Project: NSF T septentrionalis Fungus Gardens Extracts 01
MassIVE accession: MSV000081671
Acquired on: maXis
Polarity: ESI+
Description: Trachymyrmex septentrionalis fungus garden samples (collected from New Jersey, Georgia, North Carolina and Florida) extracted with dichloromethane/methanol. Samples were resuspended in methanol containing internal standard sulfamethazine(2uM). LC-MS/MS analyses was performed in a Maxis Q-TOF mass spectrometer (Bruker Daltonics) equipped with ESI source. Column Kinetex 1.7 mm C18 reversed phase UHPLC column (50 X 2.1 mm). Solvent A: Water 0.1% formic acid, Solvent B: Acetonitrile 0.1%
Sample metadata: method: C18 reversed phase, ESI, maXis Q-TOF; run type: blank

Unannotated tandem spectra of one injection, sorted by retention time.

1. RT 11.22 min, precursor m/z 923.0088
abundant (above 20% of base peak) at m/z 355.0677, 429.0881, 580.2609, 589.1695, 640.2822, 919.6298, 923.0208.
less abundant (5-20%) at m/z 233.1803, 285.0114, 299.0638, 356.0615, 356.1548, 359.0332, 371.1047, 400.9822, 430.0867, 435.0556, 505.2994, 579.2615, 590.1884, 648.1862, 918.5870.

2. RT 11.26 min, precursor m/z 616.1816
abundant (above 20% of base peak) at m/z 239.1055, 240.0952, 241.0892, 242.0952, 285.0165, 286.0101, 287.0129, 288.0110, 300.0598, 301.0605, 302.0555, 306.0138, 355.0697, 356.0747, 357.0676, 358.0653, 359.0696, 420.9917, 421.9920, 614.5542.
less abundant (5-20%) at m/z 402.9811, 422.9808.

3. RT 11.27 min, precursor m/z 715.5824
abundant (above 20% of base peak) at m/z 715.5825.
less abundant (5-20%) at m/z 266.9899, 280.2491, 341.0227, 359.0309, 365.2663, 403.3529, 430.2180, 461.3411, 498.2296, 599.4954, 655.5477, 655.5838.
low abundance (below 5%) at m/z 215.1946, 357.0532, 421.3093, 428.3155, 461.2020, 461.3080, 614.5457, 633.0269, 712.5741.

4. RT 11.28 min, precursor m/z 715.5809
abundant (above 20% of base peak) at m/z 715.5825.
less abundant (5-20%) at m/z 223.1365, 251.1290, 266.2657, 365.2670, 459.3198, 648.5110, 655.5522.
low abundance (below 5%) at m/z 237.0806, 263.2333, 267.0780, 299.0674, 310.1661, 337.2694, 341.1772, 342.1144, 361.0177, 442.3682, 554.3642, 599.4864, 657.5842, 686.9803.

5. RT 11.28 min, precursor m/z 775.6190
abundant (above 20% of base peak) at m/z 355.0673, 773.6058, 775.6142.
less abundant (5-20%) at m/z 212.9980, 223.0669, 234.1785, 253.2010, 267.0000, 281.0529, 359.0313, 365.2212, 367.2408, 368.2613, 417.3310, 421.3503, 429.2689, 490.2201, 495.0136, 505.3439, 603.4843, 696.4562, 771.5782.

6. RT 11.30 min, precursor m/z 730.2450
abundant (above 20% of base peak) at m/z 237.0793.
less abundant (5-20%) at m/z 223.0650, 224.0605, 238.0798, 239.0763, 311.0989, 385.1172.
low abundance (below 5%) at m/z 195.1108, 195.1371, 198.1870, 203.1234, 299.0620, 309.2153, 335.1843, 450.2270, 459.1329, 459.3967, 486.3557, 726.6638, 727.4875, 727.5713, 727.9940.

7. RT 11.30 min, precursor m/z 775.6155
abundant (above 20% of base peak) at m/z 355.0658, 365.2297, 367.2411, 773.6006, 775.6177.
less abundant (5-20%) at m/z 184.0680, 223.0618, 241.0924, 297.0748, 344.9684, 356.0561, 359.0174, 360.0270, 371.0990, 429.0933, 480.3317, 497.2188, 571.2184, 704.4877, 716.5844, 718.6387, 773.6562.

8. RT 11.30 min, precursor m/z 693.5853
abundant (above 20% of base peak) at m/z 437.3372, 576.4998.
less abundant (5-20%) at m/z 185.1247, 220.0413, 285.1631, 309.2700, 407.2985, 407.3724, 425.4711, 438.3508, 449.3260, 495.3106, 518.4294, 573.3979, 597.4897, 615.9887, 637.5429, 649.5432, 689.6880, 691.5316, 691.5927, 691.6769.

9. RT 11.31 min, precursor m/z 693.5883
abundant (above 20% of base peak) at m/z 437.3418.
less abundant (5-20%) at m/z 241.1969, 250.2477, 357.2093, 379.2577, 405.3480, 433.3292, 438.3428, 473.5012, 509.2710, 545.3682, 559.5724, 575.5027, 597.4737, 626.5460, 631.4871, 676.6127, 690.6947, 691.4695.
low abundance (below 5%) at m/z 197.1347, 421.3341, 576.5132.

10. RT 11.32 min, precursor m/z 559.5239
abundant (above 20% of base peak) at m/z 197.0008, 341.0021, 346.2363, 350.2385, 377.2438, 409.2687, 493.2085, 500.3650, 509.4776, 515.3159.

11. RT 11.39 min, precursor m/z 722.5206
abundant (above 20% of base peak) at m/z 495.2638, 496.2759, 551.3331, 552.3243, 553.3271, 607.3900, 608.3913, 609.3991, 685.4399.
less abundant (5-20%) at m/z 277.2158, 313.2914, 380.2456, 496.3214, 541.4039, 543.4147, 588.5028, 597.4148, 663.4534, 686.4315, 705.5032, 719.5901, 720.6343.

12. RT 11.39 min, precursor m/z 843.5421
abundant (above 20% of base peak) at m/z 503.2449, 565.2454, 566.2491, 567.2577.
less abundant (5-20%) at m/z 182.1853, 504.2412, 505.2523, 521.2487, 522.2526, 564.2291, 566.8856, 843.5331.
low abundance (below 5%) at m/z 291.1997, 420.3409, 465.3417, 523.2582, 570.0452, 651.4169, 714.3992, 773.5952, 800.5604, 839.6585.
